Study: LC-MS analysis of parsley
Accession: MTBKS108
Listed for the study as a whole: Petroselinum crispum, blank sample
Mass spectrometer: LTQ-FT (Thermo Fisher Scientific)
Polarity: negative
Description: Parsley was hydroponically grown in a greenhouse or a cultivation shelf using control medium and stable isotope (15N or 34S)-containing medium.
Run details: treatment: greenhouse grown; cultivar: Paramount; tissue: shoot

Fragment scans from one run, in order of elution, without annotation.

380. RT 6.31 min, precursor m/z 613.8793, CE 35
- 255.012,"183"
- 524.201,"404"
- 551.650,"172"
- 567.865,"999"
- 569.457,"127"
- 590.138,"169"
- 595.691,"453"
- 601.727,"473"
- 604.385,"445"

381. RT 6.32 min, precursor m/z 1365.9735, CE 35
- 1205.835,"999"

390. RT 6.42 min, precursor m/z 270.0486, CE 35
- 149.040,"210"
- 150.866,"48"
- 151.994,"111"
- 179.925,"56"
- 181.122,"135"
- 183.077,"156"
- 184.147,"61"
- 201.199,"146"
- 202.185,"80"
- 223.154,"76"
- 224.060,"293"
- 225.094,"618"
- 226.139,"999"
- 227.086,"107"
- 227.973,"78"
- 242.076,"66"
- 251.248,"51"
- 252.175,"78"

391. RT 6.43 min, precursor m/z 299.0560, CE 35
- 253.130,"45"
- 254.870,"30"
- 280.972,"32"
- 283.992,"999"

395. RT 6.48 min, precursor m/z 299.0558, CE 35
- 255.012,"47"
- 283.986,"999"

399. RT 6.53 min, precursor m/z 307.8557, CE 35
- 163.124,"118"
- 217.908,"50"
- 263.848,"999"

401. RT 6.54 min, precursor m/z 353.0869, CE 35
- 235.246,"38"
- 262.820,"999"
- 264.981,"146"
- 281.053,"61"
- 293.829,"79"
- 305.154,"41"
- 306.966,"519"
- 309.011,"145"
- 334.655,"45"
- 350.813,"32"

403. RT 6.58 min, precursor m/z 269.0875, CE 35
- 148.978,"329"
- 151.030,"165"
- 159.104,"53"
- 181.043,"103"
- 182.925,"159"
- 185.013,"31"
- 197.069,"52"
- 201.044,"214"
- 223.125,"811"
- 225.036,"999"
- 226.072,"113"
- 227.086,"106"
- 241.124,"76"
- 250.965,"107"

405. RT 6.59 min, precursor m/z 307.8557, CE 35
- 163.070,"130"
- 217.927,"79"
- 262.113,"35"
- 263.786,"999"
- 289.908,"80"

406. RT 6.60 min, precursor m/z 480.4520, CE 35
- 213.032,"133"
- 337.083,"86"
- 358.396,"135"
- 389.944,"79"
- 395.005,"97"
- 403.960,"54"
- 416.691,"207"
- 421.863,"95"
- 430.037,"132"
- 434.176,"999"
- 434.916,"142"
- 437.439,"185"
- 458.015,"97"
- 461.918,"522"
- 462.813,"145"
- 471.259,"290"

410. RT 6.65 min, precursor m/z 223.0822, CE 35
- 165.185,"150"
- 178.989,"999"
- 181.004,"239"
- 198.159,"34"
- 207.009,"298"

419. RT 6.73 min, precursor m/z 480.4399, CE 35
- 317.886,"99"
- 333.913,"134"
- 334.917,"141"
- 361.778,"70"
- 392.089,"77"
- 393.997,"70"
- 408.898,"163"
- 433.895,"679"
- 434.907,"295"
- 435.727,"352"
- 436.437,"233"
- 437.151,"85"
- 452.817,"190"
- 457.127,"366"
- 458.884,"219"
- 461.824,"999"
- 462.907,"141"
- 470.748,"192"

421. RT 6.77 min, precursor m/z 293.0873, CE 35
- 113.032,"294"
- 131.016,"482"
- 156.967,"107"
- 161.066,"651"
- 173.113,"112"
- 203.099,"305"
- 204.935,"102"
- 220.997,"315"
- 233.048,"509"
- 236.224,"197"
- 237.182,"129"
- 247.018,"510"
- 248.826,"865"
- 262.908,"999"
- 265.081,"265"
- 274.992,"737"
- 278.033,"145"
- 280.994,"116"

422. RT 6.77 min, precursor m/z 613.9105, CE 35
- 510.234,"476"
- 523.838,"471"
- 540.635,"217"
- 567.664,"488"
- 569.631,"218"
- 575.606,"314"
- 590.951,"234"
- 595.252,"436"
- 596.297,"999"
- 603.487,"220"

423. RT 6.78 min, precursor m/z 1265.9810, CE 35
- 906.375,"168"
- 1005.801,"55"
- 1105.778,"999"
- 1198.317,"365"
- 1242.043,"103"

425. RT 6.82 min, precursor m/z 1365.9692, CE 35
- 1105.897,"744"
- 1205.785,"999"
- 1345.642,"170"

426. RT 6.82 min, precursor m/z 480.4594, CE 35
- 283.998,"283"
- 391.225,"246"
- 392.016,"162"
- 404.663,"352"
- 407.073,"578"
- 420.911,"159"
- 434.973,"177"
- 435.748,"999"
- 451.897,"265"
- 461.695,"331"
- 462.430,"177"
- 463.224,"265"
- 471.349,"331"

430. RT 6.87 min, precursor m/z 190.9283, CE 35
- 84.972,"55"
- 126.954,"51"
- 146.955,"999"
- 172.947,"80"

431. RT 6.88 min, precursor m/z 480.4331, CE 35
- 168.893,"95"
- 392.854,"402"
- 407.331,"825"
- 413.125,"75"
- 420.780,"456"
- 433.951,"471"
- 435.044,"222"
- 436.402,"230"
- 437.086,"274"
- 448.378,"548"
- 449.398,"96"
- 457.977,"75"
- 461.733,"999"
- 462.778,"55"
- 471.265,"68"

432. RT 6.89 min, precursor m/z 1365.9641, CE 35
- 1006.240,"478"
- 1205.774,"999"

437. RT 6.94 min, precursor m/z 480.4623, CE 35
- 281.019,"120"
- 346.843,"223"
- 386.775,"145"
- 392.471,"70"
- 418.876,"153"
- 433.974,"77"
- 435.063,"999"
- 435.803,"133"
- 444.196,"361"
- 456.820,"116"
- 461.810,"560"
- 462.800,"285"
- 471.509,"330"

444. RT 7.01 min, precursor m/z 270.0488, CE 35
- 117.982,"57"
- 148.996,"126"
- 149.904,"62"
- 150.968,"213"
- 159.109,"125"
- 181.017,"67"
- 183.101,"99"
- 184.894,"32"
- 198.102,"44"
- 201.134,"89"
- 202.106,"67"
- 224.036,"529"
- 225.091,"999"
- 226.005,"526"
- 226.909,"194"
- 242.192,"30"

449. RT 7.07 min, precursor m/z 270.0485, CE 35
- 149.083,"334"
- 150.952,"262"
- 159.064,"134"
- 160.103,"70"
- 168.111,"66"
- 169.975,"71"
- 183.165,"162"
- 185.002,"165"
- 200.997,"323"
- 201.960,"201"
- 213.036,"91"
- 223.093,"94"
- 224.143,"390"
- 225.172,"999"
- 226.077,"995"
- 227.004,"125"
- 251.025,"76"
- 251.944,"280"

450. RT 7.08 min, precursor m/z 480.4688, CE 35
- 247.919,"131"
- 288.015,"139"
- 332.028,"131"
- 360.793,"194"
- 392.099,"164"
- 394.051,"137"
- 395.902,"172"
- 419.975,"121"
- 430.318,"160"
- 435.765,"999"
- 436.879,"230"
- 461.793,"434"

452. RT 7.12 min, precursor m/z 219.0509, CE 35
- 143.177,"40"
- 160.915,"83"
- 173.025,"999"
- 174.855,"547"
- 177.197,"48"
- 186.989,"95"
- 190.919,"124"
- 200.130,"35"
- 201.180,"42"

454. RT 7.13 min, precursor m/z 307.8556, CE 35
- 163.001,"201"
- 217.789,"35"
- 261.848,"43"
- 263.799,"999"
- 280.113,"31"

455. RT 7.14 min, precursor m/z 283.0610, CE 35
- 237.035,"73"
- 238.834,"48"
- 256.233,"78"
- 265.048,"61"
- 268.097,"999"
- 269.259,"64"

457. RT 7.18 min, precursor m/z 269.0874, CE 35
- 149.066,"239"
- 150.968,"108"
- 158.980,"100"
- 169.132,"43"
- 181.109,"83"
- 182.906,"125"
- 197.081,"48"
- 201.188,"158"
- 223.045,"961"
- 225.090,"999"
- 226.188,"145"
- 227.094,"167"
- 241.023,"39"
- 250.993,"60"

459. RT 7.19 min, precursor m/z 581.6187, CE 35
- 403.140,"335"
- 449.396,"635"
- 492.269,"952"
- 493.769,"470"
- 508.524,"612"
- 522.019,"894"
- 526.513,"315"
- 535.557,"819"
- 550.739,"493"
- 554.006,"707"
- 558.394,"999"
- 562.971,"878"
- 563.911,"877"

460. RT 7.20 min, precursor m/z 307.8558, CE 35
- 163.067,"85"
- 263.844,"999"

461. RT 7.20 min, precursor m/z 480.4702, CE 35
- 282.151,"208"
- 335.136,"185"
- 336.813,"214"
- 392.955,"66"
- 395.883,"66"
- 405.789,"148"
- 419.161,"348"
- 420.503,"96"
- 434.053,"429"
- 436.094,"999"
- 436.939,"341"
- 457.094,"221"
- 457.813,"585"
- 461.680,"601"
- 462.835,"433"
- 475.827,"122"

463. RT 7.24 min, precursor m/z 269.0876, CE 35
- 149.056,"187"
- 151.045,"142"
- 159.054,"44"
- 180.204,"31"
- 181.009,"130"
- 183.212,"57"
- 197.145,"55"
- 201.036,"273"
- 201.988,"39"
- 222.986,"947"
- 225.048,"999"
- 226.166,"104"
- 227.078,"161"
- 241.019,"46"
- 251.027,"175"

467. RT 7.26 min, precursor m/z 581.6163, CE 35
- 465.053,"797"
- 492.016,"482"
- 513.426,"801"
- 534.905,"354"
- 537.059,"794"
- 539.731,"289"
- 545.768,"186"
- 559.240,"999"
- 562.147,"498"
- 563.819,"406"
- 572.693,"432"

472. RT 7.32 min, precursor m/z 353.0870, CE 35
- 163.085,"44"
- 218.949,"70"
- 262.844,"593"
- 264.821,"172"
- 307.001,"999"
- 309.225,"51"

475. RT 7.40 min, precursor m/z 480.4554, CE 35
- 334.900,"56"
- 366.093,"169"
- 374.656,"94"
- 381.041,"61"
- 390.236,"66"
- 391.215,"277"
- 391.847,"115"
- 417.896,"83"
- 433.775,"142"
- 434.872,"83"
- 435.721,"187"
- 436.861,"131"
- 457.485,"57"
- 461.749,"999"
- 462.545,"132"
- 465.563,"177"
- 467.814,"80"
- 471.337,"154"

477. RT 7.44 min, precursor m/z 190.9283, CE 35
- 85.026,"63"
- 93.030,"41"
- 127.061,"89"
- 146.888,"999"
- 173.109,"90"

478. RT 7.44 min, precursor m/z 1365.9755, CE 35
- 470.237,"95"
- 1106.033,"111"
- 1205.881,"999"

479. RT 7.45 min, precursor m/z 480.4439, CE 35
- 353.023,"339"
- 390.906,"437"
- 393.142,"133"
- 405.803,"126"
- 419.092,"201"
- 421.475,"139"
- 434.124,"999"
- 434.982,"619"
- 437.079,"371"
- 457.938,"148"
- 462.038,"307"
- 462.838,"421"

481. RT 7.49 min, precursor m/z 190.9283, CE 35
- 85.016,"35"
- 86.971,"32"
- 93.014,"41"
- 127.026,"86"
- 146.954,"999"
- 173.078,"70"

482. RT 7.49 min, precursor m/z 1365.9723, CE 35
- 1106.238,"159"
- 1205.987,"999"

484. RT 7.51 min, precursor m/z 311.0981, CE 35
- 98.922,"54"
- 223.104,"92"
- 243.205,"34"
- 249.131,"64"
- 265.050,"999"
- 267.263,"277"
- 268.126,"428"
- 269.151,"50"
- 269.813,"90"
- 282.849,"54"
- 292.897,"243"
- 296.347,"30"

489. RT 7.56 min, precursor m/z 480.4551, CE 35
- 368.794,"71"
- 388.264,"124"
- 389.812,"79"
- 392.836,"87"
- 407.114,"118"
- 434.004,"309"
- 435.969,"162"
- 436.949,"999"
- 457.192,"149"
- 461.854,"139"

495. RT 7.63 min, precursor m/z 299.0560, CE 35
- 253.080,"73"
- 284.045,"999"

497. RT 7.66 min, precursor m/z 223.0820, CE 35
- 163.079,"999"

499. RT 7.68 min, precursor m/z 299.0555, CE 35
- 253.166,"62"
- 254.812,"42"
- 284.043,"999"

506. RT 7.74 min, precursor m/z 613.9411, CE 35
- 307.113,"299"
- 492.062,"69"
- 525.370,"98"
- 567.841,"999"
- 578.358,"931"
- 590.902,"148"

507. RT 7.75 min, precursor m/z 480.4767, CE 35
- 362.927,"504"
- 418.880,"62"
- 428.062,"149"
- 434.013,"875"
- 435.086,"251"
- 461.750,"999"
- 462.835,"294"

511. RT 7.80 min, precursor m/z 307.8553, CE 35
- 163.042,"126"
- 260.930,"34"
- 263.886,"999"
- 289.846,"43"

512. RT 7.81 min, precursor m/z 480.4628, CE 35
- 334.824,"241"
- 336.803,"127"
- 372.172,"210"
- 379.791,"89"
- 389.747,"205"
- 391.020,"127"
- 392.957,"396"
- 405.681,"77"
- 419.168,"198"
- 433.836,"488"
- 435.945,"288"
- 437.216,"102"
- 454.080,"122"
- 456.716,"179"
- 457.653,"401"
- 461.851,"999"
- 470.934,"133"
- 478.949,"270"

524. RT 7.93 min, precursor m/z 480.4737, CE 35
- 218.946,"126"
- 334.899,"571"
- 363.048,"244"
- 379.956,"442"
- 390.877,"368"
- 406.650,"369"
- 433.803,"854"
- 434.946,"260"
- 436.027,"277"
- 437.081,"678"
- 456.779,"999"
- 457.428,"624"
- 461.681,"758"
- 462.881,"562"
- 471.420,"838"

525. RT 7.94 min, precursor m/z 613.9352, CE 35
- 485.230,"571"
- 526.385,"423"
- 527.612,"285"
- 540.882,"423"
- 551.858,"581"
- 554.774,"999"
- 568.188,"633"
- 586.415,"378"

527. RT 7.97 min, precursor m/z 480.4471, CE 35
- 169.037,"173"
- 191.091,"67"
- 355.121,"104"
- 395.305,"241"
- 396.003,"75"
- 418.199,"263"
- 433.937,"245"
- 436.864,"406"
- 444.001,"53"
- 457.363,"371"
- 461.876,"999"
- 462.868,"219"
- 463.963,"183"
- 471.052,"495"

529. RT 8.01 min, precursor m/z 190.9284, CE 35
- 85.084,"73"
- 126.971,"66"
- 146.911,"999"
- 173.078,"80"

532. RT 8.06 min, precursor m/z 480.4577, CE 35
- 301.833,"113"
- 335.004,"304"
- 391.030,"157"
- 405.950,"124"
- 428.278,"168"
- 434.986,"113"
- 436.078,"999"
- 454.394,"146"
- 456.948,"200"
- 462.010,"453"
- 480.453,"124"

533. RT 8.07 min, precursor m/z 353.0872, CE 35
- 162.923,"58"
- 218.978,"55"
- 229.123,"41"
- 262.963,"559"
- 265.014,"83"
- 307.106,"999"
- 308.953,"186"
- 335.810,"36"

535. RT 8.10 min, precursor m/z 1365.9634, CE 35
- 1106.042,"187"
- 1205.840,"999"

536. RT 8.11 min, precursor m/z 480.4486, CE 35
- 176.204,"129"
- 219.019,"117"
- 305.002,"342"
- 335.339,"168"
- 347.747,"501"
- 376.068,"351"
- 407.167,"179"
- 433.420,"999"
- 434.090,"204"
- 435.906,"763"
- 437.120,"516"
- 448.735,"167"
- 450.230,"206"
- 453.054,"234"
- 456.816,"438"
- 458.091,"577"
- 461.779,"582"
- 462.782,"230"

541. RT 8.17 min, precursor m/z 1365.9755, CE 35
- 1106.043,"250"
- 1205.836,"999"
- 1206.466,"140"

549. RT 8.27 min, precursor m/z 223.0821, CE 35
- 162.952,"999"

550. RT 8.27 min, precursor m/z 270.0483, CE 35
- 148.856,"180"
- 151.857,"84"
- 181.989,"78"
- 183.048,"303"
- 197.907,"114"
- 199.256,"86"
- 201.012,"293"
- 209.117,"119"
- 210.207,"173"
- 223.167,"87"
- 224.122,"999"
- 225.067,"773"
- 226.082,"798"
- 226.964,"367"
- 228.055,"248"
- 251.107,"292"
- 252.018,"184"
- 255.179,"96"

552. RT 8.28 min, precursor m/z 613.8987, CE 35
- 566.773,"215"
- 567.735,"999"
- 570.260,"534"
- 591.003,"228"

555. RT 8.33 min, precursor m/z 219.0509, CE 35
- 75.029,"41"
- 160.980,"98"
- 170.921,"37"
- 173.093,"999"
- 174.905,"399"
- 176.070,"43"
- 191.032,"114"
- 203.937,"34"

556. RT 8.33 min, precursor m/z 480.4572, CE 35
- 334.990,"218"
- 347.362,"111"
- 390.313,"111"
- 405.834,"449"
- 417.699,"198"
- 434.091,"891"
- 436.325,"386"
- 437.035,"495"
- 459.824,"150"
- 462.064,"101"
- 462.927,"812"
- 470.911,"999"

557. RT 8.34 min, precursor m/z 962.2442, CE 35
- 885.669,"999"
- 948.208,"950"

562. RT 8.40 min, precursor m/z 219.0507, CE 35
- 88.979,"89"
- 147.094,"31"
- 156.820,"39"
- 162.090,"73"
- 172.969,"999"
- 174.915,"334"
- 176.202,"84"
- 179.126,"65"
- 186.968,"164"
- 191.171,"128"
- 192.115,"36"
- 201.119,"391"
- 203.996,"87"

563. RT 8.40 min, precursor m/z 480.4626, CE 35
- 277.098,"486"
- 332.906,"365"
- 362.449,"385"
- 401.152,"419"
- 433.857,"755"
- 435.166,"790"
- 435.834,"861"
- 436.962,"518"
- 456.856,"851"
- 461.906,"385"
- 462.916,"999"
- 465.336,"494"

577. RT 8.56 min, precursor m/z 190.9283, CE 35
- 59.026,"137"
- 84.934,"798"
- 86.999,"151"
- 93.021,"461"
- 102.866,"75"
- 109.084,"271"
- 111.102,"541"
- 115.091,"79"
- 127.059,"792"
- 155.094,"92"
- 160.115,"85"
- 161.006,"85"
- 163.137,"154"
- 164.011,"194"
- 172.012,"64"
- 173.088,"999"
- 175.877,"45"

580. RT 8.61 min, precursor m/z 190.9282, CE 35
- 85.003,"72"
- 93.001,"54"
- 111.000,"42"
- 126.930,"52"
- 146.978,"999"
- 173.008,"75"

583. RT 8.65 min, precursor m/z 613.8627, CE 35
- 527.522,"245"
- 552.139,"530"
- 567.311,"354"
- 570.269,"142"
- 576.181,"999"
- 581.828,"530"
- 584.454,"291"
- 592.324,"190"
- 596.615,"109"

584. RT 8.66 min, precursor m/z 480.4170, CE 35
- 223.980,"282"
- 373.131,"999"
- 418.455,"205"
- 419.077,"205"
- 433.980,"409"
- 434.776,"206"
- 436.897,"240"
- 448.227,"646"
- 456.773,"540"
- 457.927,"170"
- 462.080,"370"
- 463.159,"157"
- 470.655,"456"

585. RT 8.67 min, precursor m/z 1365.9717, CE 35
- 1105.928,"68"
- 1206.164,"999"

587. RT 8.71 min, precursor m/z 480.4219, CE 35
- 303.045,"290"
- 335.203,"310"
- 390.414,"409"
- 394.731,"330"
- 421.998,"309"
- 433.787,"999"
- 435.275,"310"
- 456.969,"152"
- 459.004,"904"
- 461.756,"615"
- 462.927,"370"
- 470.786,"270"

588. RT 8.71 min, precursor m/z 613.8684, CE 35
- 436.098,"76"
- 442.973,"197"
- 526.048,"134"
- 534.134,"76"
- 557.652,"90"
- 565.164,"67"
- 567.775,"580"
- 568.721,"81"
- 569.751,"215"
- 577.718,"109"
- 590.414,"999"

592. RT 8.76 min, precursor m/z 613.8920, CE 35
- 469.412,"279"
- 496.142,"462"
- 523.942,"999"
- 526.035,"140"
- 545.963,"357"
- 549.949,"408"
- 569.375,"726"
- 570.853,"200"
- 576.645,"171"
- 587.443,"183"
- 590.118,"309"
- 591.000,"121"
- 595.577,"778"
